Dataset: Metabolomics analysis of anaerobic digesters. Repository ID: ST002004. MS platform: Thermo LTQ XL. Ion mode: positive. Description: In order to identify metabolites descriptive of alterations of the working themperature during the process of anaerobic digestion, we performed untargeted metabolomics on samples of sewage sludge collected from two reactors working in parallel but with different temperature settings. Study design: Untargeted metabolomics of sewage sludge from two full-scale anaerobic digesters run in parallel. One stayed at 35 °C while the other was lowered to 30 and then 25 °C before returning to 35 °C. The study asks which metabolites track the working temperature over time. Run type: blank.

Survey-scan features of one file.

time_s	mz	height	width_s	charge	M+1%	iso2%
1056	74.096	1.2e5	3	-	-	-
1057	218.975	9.1e3	9	-	-	-
1058	325.072	1.5e4	12	-	-	-
1059	144.982	3.9e4	74	-	-	-
1059	98.975	1.7e4	11	-	-	-
1059	222.005	1.4e4	70	-	-	-
1059	168.122	1.3e4	16	-	-	-
1059	204.141	8.5e3	5	-	-	-
1060	158.996	2.1e5	22	-	-	-
1060	287.117	8.6e4	21	-	-	-
1060	325.073	2.5e4	4	-	-	-
1060	243.287	1.2e4	61	-	-	-
1060	82.970	1.1e4	80	-	-	-
1060	183.061	9.0e3	11	-	-	-
1060	436.253	7.5e3	7	-	-	-
1060	130.058	7.3e3	6	-	-	-
1060	200.019	2.0e4	7	-	-	-
1060	507.328	1.0e4	6	-	-	-
1060	131.162	8.6e3	12	-	-	-
1060	105.042	6.1e3	8	-	-	-
1061	200.014	8.5e3	12	-	-	-
1061	288.114	7.8e3	5	-	-	-
1061	107.055	5.0e3	9	-	-	-
1062	124.087	9.9e3	14	-	-	-
1064	164.103	2.1e4	6	-	-	-
1064	208.990	9.7e3	8	-	-	-
1064	193.142	9.0e3	25	-	-	-
1064	326.069	9.0e3	5	-	-	-
1064	378.321	8.4e3	12	-	-	-
1064	164.097	6.8e3	12	-	-	-
1065	165.109	1.9e5	13	-	-	-
1065	286.106	1.5e4	31	-	-	-
1065	278.955	1.2e4	17	-	-	-
1065	177.006	1.1e4	18	-	-	-
1065	411.321	9.7e3	25	-	-	-
1065	139.987	9.2e3	16	-	-	-
1066	153.090	1.2e4	19	-	-	-
1066	298.994	1.2e4	63	-	-	-
1066	288.117	1.1e4	36	-	-	-
1066	167.964	1.1e4	22	-	-	-
1066	358.368	7.2e3	12	-	-	-
1067	164.106	5.3e4	8	-	-	-
1067	112.896	2.5e4	21	-	-	-
1067	207.158	8.7e3	11	-	-	-
1067	165.050	5.4e3	7	-	-	-
1068	222.005	1.2e4	64	-	-	-
1068	194.660	8.1e3	98	-	-	-
1068	139.992	7.9e3	17	-	-	-
1068	165.965	1.6e4	20	-	-	-
1068	321.131	1.5e4	24	-	-	-
1068	317.989	7.8e3	5	-	-	-
1068	232.929	7.3e3	12	-	-	-
1068	69.044	7.3e3	8	-	-	-
1069	200.018	3.3e4	18	-	-	-
1069	326.066	1.7e4	60	-	-	-
1069	158.984	1.4e4	26	-	-	-
1069	197.955	8.5e3	8	-	-	-
1070	61.047	1.5e4	5	-	-	-
1070	202.019	1.1e4	14	-	-	-
1070	241.528	1.1e4	36	-	-	-
1070	146.099	8.2e3	21	-	-	-
1071	77.071	1.5e4	6	-	-	-
1073	139.989	1.1e4	39	-	-	-
1074	98.975	2.3e4	8	-	-	-
1074	164.116	2.2e4	23	-	-	-
1075	114.091	1.9e4	26	-	-	-
1075	256.952	1.3e4	28	-	-	-
1075	406.203	7.6e3	14	-	-	-
1076	165.109	2.2e5	22	1	6	6
1076	356.472	1.2e4	21	-	-	-
1076	172.907	5.9e3	10	-	-	-
1077	164.104	2.6e4	12	-	-	-
1077	77.071	2.3e4	35	-	-	-
1077	200.028	1.6e4	24	-	-	-
1077	164.120	1.1e4	13	-	-	-
1077	158.001	8.0e3	12	-	-	-
1077	277.104	6.7e3	12	-	-	-
1077	499.373	8.6e3	7	-	-	-
1077	200.031	7.3e3	15	-	-	-
1079	98.975	2.2e4	13	-	-	-
1079	200.027	2.0e4	23	-	-	-
1079	286.121	1.5e4	13	-	-	-
1079	568.331	9.7e3	21	-	-	-
1079	109.076	7.6e3	7	-	-	-
1080	524.305	1.5e4	29	-	-	-
1081	200.018	1.8e4	30	-	-	-
1081	146.099	8.8e3	28	-	-	-
1082	117.113	9.7e3	10	-	-	-
1082	153.090	8.2e3	12	-	-	-
1082	212.086	7.9e3	12	-	-	-
1083	114.091	2.2e4	21	-	-	-
1083	590.425	9.0e3	6	-	-	-
1083	223.005	7.4e3	21	-	-	-
1085	146.980	1.8e4	72	-	-	-
1085	202.019	1.1e4	18	-	-	-
1085	165.050	1.0e4	5	-	-	-
1085	503.377	8.7e3	5	-	-	-
1085	256.948	7.3e3	14	-	-	-
1085	88.075	7.7e4	107	-	-	-
1085	164.096	8.1e3	6	-	-	-
1086	164.106	5.6e4	10	-	-	-
1086	81.988	4.4e4	41	-	-	-
1086	197.956	9.8e3	8	-	-	-
1086	398.002	7.7e3	10	-	-	-
1086	191.022	7.4e3	5	-	-	-
1087	120.966	2.5e4	19	-	-	-
1087	277.104	1.4e4	24	-	-	-
1087	278.955	7.8e3	14	-	-	-
1088	165.116	1.3e4	54	-	-	-
1088	82.970	1.2e4	96	-	-	-
1088	307.488	9.0e3	26	-	-	-
1088	168.123	8.6e3	20	-	-	-
1088	267.172	8.3e3	12	-	-	-
1088	256.952	7.0e3	11	-	-	-
1089	64.015	1.5e5	22	-	-	-
1089	358.368	1.0e4	14	-	-	-
1089	208.990	7.7e3	11	-	-	-
1089	100.112	4.8e3	4	-	-	-
1090	255.989	1.1e4	47	-	-	-
1091	165.109	2.0e5	12	-	-	-
1091	302.305	1.0e4	26	-	-	-
1091	124.087	1.0e4	39	-	-	-
1091	195.122	9.3e3	7	-	-	-
1091	232.929	8.4e3	13	-	-	-
1092	268.097	2.0e4	18	-	-	-
1092	98.975	1.6e4	13	-	-	-
1092	109.076	8.8e3	16	-	-	-
1092	378.321	6.6e3	6	-	-	-
1092	223.010	5.4e3	8	-	-	-
1093	164.099	1.4e4	23	-	-	-
1093	356.352	8.0e3	8	-	-	-
1093	81.044	7.1e3	15	-	-	-
1095	97.076	7.8e3	8	-	-	-
1095	164.124	7.2e3	17	-	-	-
1096	155.154	1.3e4	18	-	-	-
1096	98.975	1.3e4	11	-	-	-
1096	256.952	1.2e4	4	-	-	-
1096	197.955	5.5e3	7	-	-	-
1097	321.131	1.2e4	18	-	-	-
1097	139.991	1.1e4	35	-	-	-
1097	167.964	8.7e3	6	-	-	-
1097	100.112	5.9e3	8	-	-	-
1099	168.122	1.0e4	15	-	-	-
1100	146.093	2.0e4	14	-	-	-
1100	158.984	1.5e4	13	-	-	-
1100	207.159	7.6e3	15	-	-	-
1100	163.132	6.9e3	9	-	-	-
1101	164.106	7.3e4	13	-	-	-
1101	164.114	5.5e4	6	-	-	-
1101	81.988	3.9e4	66	-	-	-
1101	164.116	2.4e4	13	-	-	-
1101	286.107	1.6e4	15	-	-	-
1101	80.993	1.5e4	27	-	-	-
1101	200.028	1.4e4	10	-	-	-
1101	419.276	1.2e4	38	-	-	-
1101	193.143	9.4e3	12	-	-	-
1101	269.098	5.5e3	9	-	-	-
1102	164.080	1.4e4	30	-	-	-
1102	74.096	1.4e5	82	-	-	-
1102	277.477	1.1e4	33	-	-	-
1102	256.947	8.9e3	18	-	-	-
1102	200.014	8.7e3	16	-	-	-
1102	328.321	6.7e3	7	-	-	-
1103	165.109	2.1e5	13	-	-	-
1104	140.002	3.7e5	11	-	-	-
1104	268.103	1.4e4	11	-	-	-
1104	507.328	1.1e4	41	-	-	-
1104	114.892	8.2e3	7	-	-	-
1104	356.472	7.6e3	9	-	-	-
1105	98.975	1.8e4	15	-	-	-
1107	181.028	3.5e5	5	-	-	-
1107	287.117	8.9e4	65	-	-	-
1107	286.107	1.5e4	25	-	-	-
1107	286.105	1.1e4	13	-	-	-
1107	547.403	6.6e3	8	-	-	-
1108	64.015	1.4e5	48	-	-	-
1108	325.072	1.6e4	29	-	-	-
1108	414.953	1.4e4	27	-	-	-
1108	219.037	1.2e4	27	-	-	-
1108	503.376	9.2e3	13	-	-	-
1108	83.060	6.6e3	10	-	-	-
1109	326.067	1.4e4	34	-	-	-
1109	81.520	9.2e3	8	-	-	-
1109	195.122	8.9e3	13	-	-	-
1109	267.172	8.7e3	20	-	-	-
1109	143.994	6.1e3	6	-	-	-
1110	200.019	1.9e4	14	-	-	-
1110	278.955	1.4e4	10	-	-	-
1110	391.224	1.0e4	13	-	-	-
1111	60.057	1.2e4	38	-	-	-
1111	256.939	1.1e4	7	-	-	-
1111	365.157	7.7e3	5	-	-	-
1111	164.093	7.3e3	12	-	-	-
1111	69.044	5.6e3	15	-	-	-
1112	146.094	2.1e4	5	-	-	-
1112	307.488	1.5e4	6	-	-	-
1112	167.110	1.1e4	25	-	-	-
1112	256.956	8.0e3	9	-	-	-
1113	164.118	1.7e4	15	-	-	-
1113	120.966	1.6e4	23	-	-	-
1113	288.117	1.2e4	57	-	-	-
1114	193.142	9.7e3	22	-	-	-
1114	302.305	7.9e3	11	-	-	-
1115	140.002	3.8e5	4	-	-	-
1115	165.109	2.0e5	19	-	-	-
1115	158.984	1.3e4	27	-	-	-
1116	105.042	6.2e3	7	-	-	-
1117	241.528	1.0e4	47	-	-	-
1117	184.045	9.3e3	32	-	-	-
1117	406.203	7.1e3	10	-	-	-
1118	120.966	1.9e4	60	-	-	-
1118	200.042	8.9e3	30	-	-	-
1118	208.990	8.6e3	39	-	-	-
1119	140.002	3.7e5	4	-	-	-
1119	164.113	6.2e4	17	1	20	-
1119	268.097	2.0e4	13	-	-	-
1119	286.120	1.6e4	31	-	-	-
1119	200.028	1.2e4	10	-	-	-
1119	60.045	9.3e3	5	-	-	-
1119	365.157	6.9e3	7	-	-	-
1120	112.896	1.9e4	13	-	-	-
1120	112.895	2.9e4	67	-	-	-
1120	79.991	1.2e4	17	-	-	-
1120	267.171	1.1e4	9	-	-	-
1122	240.999	9.3e3	32	-	-	-
1122	317.989	8.3e3	13	-	-	-
1123	77.071	1.5e4	26	-	-	-
1123	326.067	1.4e4	34	-	-	-
1123	158.986	9.2e3	15	-	-	-
1123	172.907	7.5e3	12	-	-	-
1124	118.086	2.0e4	6	-	-	-
1124	378.321	9.4e3	15	-	-	-
1124	321.131	9.4e3	13	-	-	-
1124	269.101	7.4e3	5	-	-	-
1124	655.382	5.7e3	11	-	-	-
1124	415.324	5.5e3	11	-	-	-
1125	200.018	1.2e4	33	-	-	-
1125	158.001	6.0e3	4	-	-	-
1126	98.975	1.9e4	15	-	-	-
1126	83.060	1.0e4	21	-	-	-
1126	146.099	9.1e3	13	-	-	-
1126	358.011	6.1e3	9	-	-	-
1127	286.107	1.3e4	23	-	-	-
1128	166.114	1.3e4	29	-	-	-
1128	207.158	9.7e3	16	-	-	-
1128	507.328	9.1e3	39	-	-	-
1128	153.090	8.9e3	10	-	-	-
1128	289.113	8.0e3	12	-	-	-
1128	193.144	6.8e3	9	-	-	-
1128	140.001	3.6e5	13	-	-	-
1128	398.002	1.0e4	40	-	-	-
1128	199.180	1.0e4	21	-	-	-
1128	503.376	8.6e3	23	-	-	-
1128	302.305	7.1e3	13	-	-	-
1129	308.095	2.5e4	72	-	-	-
1129	325.073	1.9e4	14	-	-	-
1129	206.991	1.2e4	9	-	-	-
1129	298.994	9.9e3	16	-	-	-
1130	202.019	7.1e3	8	-	-	-
1131	98.975	1.5e4	10	-	-	-
1131	164.121	1.1e4	30	-	-	-
1131	358.368	1.1e4	39	-	-	-
1131	158.985	1.0e4	10	-	-	-
1132	59.061	2.2e4	8	-	-	-
1132	81.044	1.1e4	11	-	-	-
1132	172.152	8.4e3	13	-	-	-
1132	167.963	8.1e3	14	-	-	-
1133	164.079	1.4e4	39	-	-	-
1133	278.955	8.5e3	17	-	-	-
1134	286.121	1.4e4	39	-	-	-
1134	200.028	9.2e3	6	-	-	-
1135	117.113	1.4e4	38	-	-	-
1135	191.022	7.8e3	7	-	-	-
1135	255.989	6.4e3	10	-	-	-
1136	590.425	1.4e4	59	-	-	-
1136	79.990	1.1e4	15	-	-	-
1136	459.351	6.2e3	7	-	-	-
1136	139.992	5.9e3	8	-	-	-
1136	107.055	5.3e3	22	-	-	-
1137	222.004	1.4e4	6	-	-	-
1137	164.094	7.7e3	7	-	-	-
1137	59.073	7.6e3	52	-	-	-
1137	212.086	6.9e3	8	-	-	-
1138	95.060	7.6e3	6	-	-	-
1138	256.939	7.1e3	14	-	-	-
1139	181.028	3.3e5	6	-	-	-
1139	268.097	1.9e4	6	-	-	-
1139	256.952	1.0e4	5	-	-	-
1139	153.090	9.2e3	12	-	-	-
1140	325.072	1.9e4	11	-	-	-
1141	237.979	1.2e4	74	-	-	-
1141	59.047	7.4e3	117	-	-	-
1142	243.287	9.4e3	58	-	-	-
1142	166.116	6.6e3	30	-	-	-
1144	98.975	1.5e4	14	-	-	-
1145	164.114	2.0e4	15	-	-	-
1145	120.966	1.3e4	15	-	-	-
1145	81.044	1.1e4	9	-	-	-
1146	286.105	9.8e3	9	-	-	-
1146	289.113	8.7e3	8	-	-	-
1146	222.005	8.5e3	28	-	-	-
1146	140.001	3.5e5	9	-	-	-
1146	217.049	1.8e4	24	-	-	-
1146	151.096	1.4e4	8	-	-	-
1147	165.109	2.1e5	13	-	-	-
1147	411.321	1.0e4	78	-	-	-
1147	302.305	1.0e4	11	-	-	-
1147	193.143	8.5e3	13	-	-	-
1147	195.122	6.6e3	15	-	-	-
1148	326.068	1.6e4	9	-	-	-
1148	255.989	8.5e3	20	-	-	-
1148	168.122	8.4e3	7	-	-	-
1149	268.097	1.7e4	4	-	-	-
1149	98.975	1.2e4	21	-	-	-
1149	141.005	1.1e4	75	-	-	-
1149	206.991	9.3e3	32	-	-	-
1149	146.095	9.0e3	21	-	-	-
1149	164.093	8.3e3	12	-	-	-
1149	139.988	7.3e3	16	-	-	-
1150	164.103	2.3e4	15	-	-	-
1150	358.368	9.4e3	13	-	-	-
1150	328.321	5.8e3	6	-	-	-
1151	288.117	1.2e4	54	-	-	-
1151	146.099	1.1e4	20	-	-	-
1152	140.002	3.7e5	11	-	-	-
1152	153.090	7.7e3	13	-	-	-
1154	499.372	6.6e3	19	-	-	-
1154	356.352	6.4e3	4	-	-	-
1155	164.112	6.6e4	16	-	-	-
1155	79.990	1.1e4	7	-	-	-
1155	338.967	8.8e3	9	-	-	-
1155	212.086	6.7e3	7	-	-	-
1156	117.113	1.6e4	31	-	-	-
1156	463.302	1.3e4	46	-	-	-
1156	200.019	1.2e4	17	-	-	-
1157	60.057	9.8e3	17	-	-	-
1158	419.276	1.0e4	25	-	-	-
1159	240.999	9.8e3	18	-	-	-
1159	568.332	9.7e3	7	-	-	-
1159	167.110	8.7e3	11	-	-	-
1159	167.964	6.6e3	12	-	-	-
1160	165.109	2.5e5	5	-	-	-
1160	321.130	7.6e3	5	-	-	-
1161	81.987	3.2e4	21	-	-	-
1161	199.180	7.0e3	12	-	-	-
1162	181.028	3.6e5	58	-	-	-
1163	268.103	1.2e4	22	-	-	-
1163	197.955	6.3e3	6	-	-	-
1163	60.063	3.0e4	9	-	-	-
1163	151.096	1.4e4	4	-	-	-
1163	139.992	7.7e3	7	-	-	-
1164	164.107	6.2e4	23	-	-	-
1164	59.059	3.0e4	4	-	-	-
1164	104.107	1.1e4	37	-	-	-
1164	124.087	9.1e3	41	-	-	-
1164	56.049	7.4e3	26	-	-	-
1165	64.015	1.3e5	128	-	-	-
1165	286.106	1.4e4	41	-	-	-
1165	200.018	1.1e4	8	-	-	-
1165	83.060	1.0e4	17	-	-	-
1165	69.044	7.8e3	8	-	-	-
1165	59.073	6.8e3	68	-	-	-
1165	218.974	5.5e3	4	-	-	-
1166	165.109	2.5e5	7	-	-	-
1166	164.107	9.6e4	8	-	-	-
1166	146.093	3.1e4	4	-	-	-
1166	286.119	3.1e4	10	-	-	-
1166	200.026	2.3e4	13	-	-	-
1166	286.121	1.8e4	18	-	-	-
1167	109.076	8.9e3	27	-	-	-
1167	114.091	8.4e3	10	-	-	-
1167	81.044	5.8e3	15	-	-	-
1168	325.073	1.8e4	37	-	-	-
1168	503.376	9.7e3	21	-	-	-
1168	164.126	9.4e3	6	-	-	-
1169	166.112	1.5e4	13	-	-	-
1169	480.279	1.3e4	44	-	-	-
1169	165.965	1.1e4	12	-	-	-
1169	105.042	9.5e3	16	-	-	-
1170	220.021	6.9e3	35	-	-	-
1171	140.001	3.3e5	21	-	-	-
1171	287.117	1.0e5	48	-	-	-
1171	77.071	1.7e4	42	-	-	-
1171	198.950	9.4e3	9	-	-	-
1171	184.045	9.1e3	4	-	-	-
1171	60.057	7.8e3	9	-	-	-
1171	278.955	7.4e3	4	-	-	-
1171	74.096	1.3e5	94	-	-	-
1172	164.106	4.6e4	14	-	-	-
1172	268.097	2.0e4	11	-	-	-
1172	167.110	8.8e3	4	-	-	-
1172	212.087	8.6e3	7	-	-	-
1172	164.095	8.3e3	18	-	-	-
1172	199.180	7.7e3	12	-	-	-
1173	204.995	1.4e4	34	-	-	-
1173	325.068	1.0e4	9	-	-	-
1174	81.988	4.5e4	25	-	-	-
1174	146.093	1.7e4	11	-	-	-
1174	164.122	9.0e3	4	-	-	-
1174	241.528	7.5e3	9	-	-	-
